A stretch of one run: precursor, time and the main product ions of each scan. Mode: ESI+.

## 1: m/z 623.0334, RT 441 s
125.992 5
184.075 8
245.935 5
269.927 6
287.944 6
289.935 7
290.932 5
309.951 5
329.960 7
331.952 17
333.950 5
351.958 12
353.950 5
373.958 5
393.967 22
413.982 11
414.968 4
415.977 12
455.986 18
475.998 23
477.992 46
478.963 5
540.006 98
541.005 12
558.017 33
559.014 4
621.072 5
623.032 100

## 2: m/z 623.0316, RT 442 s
184.073 5
204.974 4
248.981 6
287.952 6
289.941 6
291.938 6
293.208 4
329.960 4
331.956 13
351.958 10
352.937 4
353.952 6
354.926 4
373.965 5
393.967 16
395.967 7
413.972 15
415.969 13
455.986 17
457.977 9
475.987 21
477.986 36
478.982 5
540.004 100
541.008 11
558.012 28
559.024 5
623.031 95

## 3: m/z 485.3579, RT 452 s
97.072 2
110.111 1
120.106 1
124.996 2
175.149 1
184.077 13
185.077 2
212.105 1
213.160 1
228.159 1
253.203 1
257.252 2
267.275 1
274.153 1
304.231 2
339.284 2
341.224 2
341.307 3
341.358 1
342.300 1
359.234 1
388.295 1
409.283 1
444.348 1
465.232 3
482.283 1
483.234 1
485.357 100

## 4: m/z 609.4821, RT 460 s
95.083 3
104.113 6
184.011 2
184.073 49
186.076 2
198.111 2
198.141 2
221.115 2
255.175 2
258.101 3
279.222 2
306.199 2
325.211 8
327.121 2
327.225 100
328.225 20
329.229 3
465.235 3
485.260 2
493.320 2
606.475 3
607.383 3
607.497 2

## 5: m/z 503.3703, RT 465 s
132.069 5
135.126 5
139.072 6
159.122 6
161.061 9
175.123 5
184.074 16
198.141 5
294.283 5
327.961 6
331.223 8
336.283 5
336.310 12
338.315 5
364.162 6
364.250 5
364.326 15
376.212 7
418.980 6
461.266 8
467.345 6
472.426 13
485.300 6
485.356 21
486.318 5
501.303 6
501.364 6
503.371 100

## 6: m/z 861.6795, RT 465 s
104.110 4
146.985 2
184.072 37
353.243 3
381.294 13
382.304 4
406.332 2
485.290 2
485.357 8
486.354 3
503.371 100
504.371 25
505.359 4
505.403 2
506.363 3
560.264 2
859.584 3

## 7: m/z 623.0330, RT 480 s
184.072 6
247.928 5
287.945 7
289.942 7
290.931 9
311.943 7
331.952 12
333.951 6
349.963 5
350.950 5
351.951 13
353.932 5
393.970 25
395.966 7
411.980 6
413.974 21
414.970 7
415.973 17
416.961 5
455.986 26
457.988 5
475.990 29
477.988 44
540.005 100
540.958 7
541.008 13
558.019 35
623.033 100

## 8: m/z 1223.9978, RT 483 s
423.320 100
424.323 29
425.327 4
441.332 29
442.334 8
464.349 3
823.658 4
824.662 2

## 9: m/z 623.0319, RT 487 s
204.975 4
287.949 7
289.946 9
290.929 4
311.952 5
329.240 8
331.952 12
333.944 4
350.957 4
351.962 10
373.960 6
393.971 23
395.970 5
413.979 14
415.971 12
416.951 5
455.980 17
457.976 7
475.976 12
476.003 16
477.985 25
540.007 85
540.997 11
541.998 4
558.021 27
559.014 6
602.019 5
623.035 100

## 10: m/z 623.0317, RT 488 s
125.993 6
245.933 5
247.933 6
267.934 4
269.941 5
287.945 6
289.943 6
290.926 4
291.939 7
292.922 4
331.951 11
351.958 10
353.956 5
393.968 15
413.971 11
414.958 5
415.942 4
415.974 12
455.933 4
455.989 19
475.989 23
477.989 38
478.984 6
496.001 4
540.006 81
540.995 9
558.017 32
623.030 100

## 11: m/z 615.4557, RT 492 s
133.107 5
168.055 6
177.130 6
180.138 20
195.106 7
203.135 5
221.102 6
223.072 5
226.923 6
235.126 13
283.265 6
285.992 9
299.050 5
303.016 5
305.027 5
317.207 9
333.198 9
334.203 7
335.219 51
336.221 20
357.059 6
357.188 9
368.952 5
484.312 5
558.024 5
613.343 6
613.445 30
615.454 100

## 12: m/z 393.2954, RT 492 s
125.002 13
125.101 6
149.022 100
150.026 11
163.148 5
167.025 5
184.076 36
192.157 6
250.254 13
264.267 17
265.263 7
281.174 16
350.235 5
393.301 55

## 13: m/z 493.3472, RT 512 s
104.107 5
109.988 1
110.004 2
124.015 50
125.001 2
125.026 4
125.052 2
135.010 1
152.094 1
163.016 1
184.077 23
184.879 2
185.904 1
195.109 1
207.121 2
218.915 2
224.240 2
226.250 1
236.241 2
391.265 2
391.316 5
392.336 2
433.326 3
437.177 1
459.454 1
462.319 1
491.394 2
493.350 100

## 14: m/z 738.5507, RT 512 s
135.004 2
146.982 3
183.107 2
184.039 3
184.075 27
185.073 3
186.083 2
226.957 4
259.925 2
260.948 2
270.973 4
302.917 2
341.257 2
465.147 2
484.312 3
558.462 5
558.492 7
559.496 2
577.501 2
669.455 2
671.449 2
678.478 2
682.419 2
682.468 6
683.499 2
719.358 2
736.576 2
738.551 100

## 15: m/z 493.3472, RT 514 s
104.108 8
124.016 82
125.019 8
163.018 5
184.073 77
281.006 5
318.795 5
336.277 5
391.308 9
491.356 7
493.351 100

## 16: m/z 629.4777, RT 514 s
99.087 5
114.075 5
177.041 5
184.069 7
226.953 7
232.131 5
237.173 5
242.843 5
264.266 5
269.260 5
303.207 5
310.832 5
325.172 8
341.206 5
346.772 6
349.234 45
350.236 9
352.298 5
451.326 5
465.234 7
571.399 6
614.491 5
627.467 14
629.475 100

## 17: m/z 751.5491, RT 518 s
109.104 7
125.010 6
142.944 4
158.968 4
168.063 5
183.996 5
184.033 7
184.075 100
184.889 5
185.073 7
186.077 9
190.937 5
196.910 4
200.954 6
218.917 4
226.938 5
264.083 4
292.180 4
313.244 4
333.214 4
333.242 4
337.272 5
347.242 4
348.140 4
378.930 4
471.231 5
738.448 4
751.549 38

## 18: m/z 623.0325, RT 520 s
158.965 7
204.968 7
208.958 6
216.926 7
226.951 11
289.940 11
290.932 8
331.954 12
341.210 9
351.960 10
353.961 13
354.938 8
393.971 24
395.946 6
395.975 6
413.970 17
414.968 6
415.969 6
455.988 24
475.967 10
475.995 22
477.992 29
539.916 8
540.008 100
541.017 11
558.024 29
621.432 9
623.034 85

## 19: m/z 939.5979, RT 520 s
132.988 1
147.987 1
184.071 3
200.931 1
201.158 1
216.923 1
226.947 2
232.907 1
294.943 2
301.184 1
336.931 2
370.297 1
394.859 1
421.228 1
455.302 2
472.298 1
488.278 1
527.314 1
530.307 1
532.073 1
664.406 1
810.634 1
824.649 1
908.555 1
935.143 1
936.087 1
937.583 6
939.601 100

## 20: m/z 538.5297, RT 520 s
121.988 1
148.011 3
200.954 9
216.915 1
220.911 1
227.888 1
249.116 1
256.258 3
264.270 5
267.285 1
268.937 2
274.241 1
282.273 2
283.265 3
284.281 2
284.301 3
285.821 1
311.299 2
342.295 1
359.227 2
477.308 1
483.229 1
502.264 1
522.333 1
522.403 2
536.507 2
536.577 1
538.534 100

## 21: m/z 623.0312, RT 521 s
226.954 9
236.141 6
247.937 5
269.932 10
289.949 9
290.933 6
291.938 7
331.938 6
331.962 6
333.950 7
341.212 9
343.213 5
351.956 12
354.939 5
373.958 7
393.971 22
413.968 15
415.974 18
455.989 17
456.994 6
475.988 22
477.990 37
540.003 89
540.999 8
558.019 24
621.367 6
621.429 8
623.036 100

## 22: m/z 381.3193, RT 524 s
171.075 59
171.100 100
197.099 32
241.167 28
340.359 28

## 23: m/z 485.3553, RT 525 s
124.945 6
139.100 5
149.023 13
177.090 5
184.890 10
201.164 5
202.090 5
216.915 10
219.063 13
418.410 5
441.311 5
456.389 14
470.264 5
483.339 6
483.376 5
485.357 100

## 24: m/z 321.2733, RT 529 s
109.080 20
131.089 4
137.119 4
182.896 3
184.890 17
304.280 5
319.309 100

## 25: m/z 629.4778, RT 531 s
95.094 5
146.987 5
152.106 7
166.086 8
184.072 5
209.121 6
218.920 5
223.137 5
226.941 8
235.114 9
244.978 5
264.277 8
324.296 8
329.196 5
331.245 5
332.215 5
347.210 5
349.181 10
349.233 72
350.247 13
350.284 7
352.253 5
352.284 18
363.104 4
494.281 5
560.274 10
627.468 12
629.472 100

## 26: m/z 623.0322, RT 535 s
125.983 7
226.947 13
311.951 8
325.185 9
326.216 8
331.957 25
333.948 9
340.188 8
341.207 12
345.206 11
349.975 7
351.962 15
352.928 8
393.964 22
395.970 10
413.978 28
415.971 25
455.985 43
475.956 13
475.993 28
477.991 50
539.875 7
540.006 90
541.004 16
558.018 32
619.500 15
621.462 8
623.030 100

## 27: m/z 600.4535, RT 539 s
114.058 3
135.003 10
135.082 2
174.956 2
191.898 3
200.948 14
226.950 11
270.975 2
317.211 4
319.222 13
320.225 2
465.237 2
532.322 5
532.465 100
533.372 6
533.472 39
534.465 10
597.326 2
597.381 3
597.427 5
598.459 9

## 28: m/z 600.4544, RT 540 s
134.982 4
135.005 10
174.047 3
190.924 5
200.920 4
200.951 15
216.926 3
226.952 11
317.210 7
319.202 6
319.230 7
326.018 3
327.216 4
328.251 4
341.192 4
341.226 4
465.249 4
532.461 100
533.283 4
533.398 9
533.474 39
534.469 6
535.405 3
597.381 4
597.436 11
597.505 4
598.452 5
600.449 4

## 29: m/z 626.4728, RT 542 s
109.073 2
158.967 3
200.951 2
216.921 4
226.950 7
286.989 2
341.194 5
347.213 2
421.236 5
539.992 3
541.494 2
558.485 100
559.400 3
559.484 40
560.491 11
623.039 13
623.513 2
624.039 5
624.500 2
624.558 3

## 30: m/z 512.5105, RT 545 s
95.092 8
109.098 6
134.992 4
176.063 5
224.233 6
226.195 5
228.238 19
236.164 5
236.237 53
237.247 8
238.252 42
254.246 8
255.247 6
256.262 95
257.264 10
258.257 4
264.265 13
265.265 5
266.282 15
274.269 8
284.236 4
284.288 20
285.307 5
494.419 5
494.489 39
495.488 13
510.257 6
512.514 100

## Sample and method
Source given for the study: animalia
Mass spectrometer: maXis
Preparation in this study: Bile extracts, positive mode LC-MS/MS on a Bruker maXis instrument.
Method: positive mode LC-MS/MS, maXis
Material: bile
Data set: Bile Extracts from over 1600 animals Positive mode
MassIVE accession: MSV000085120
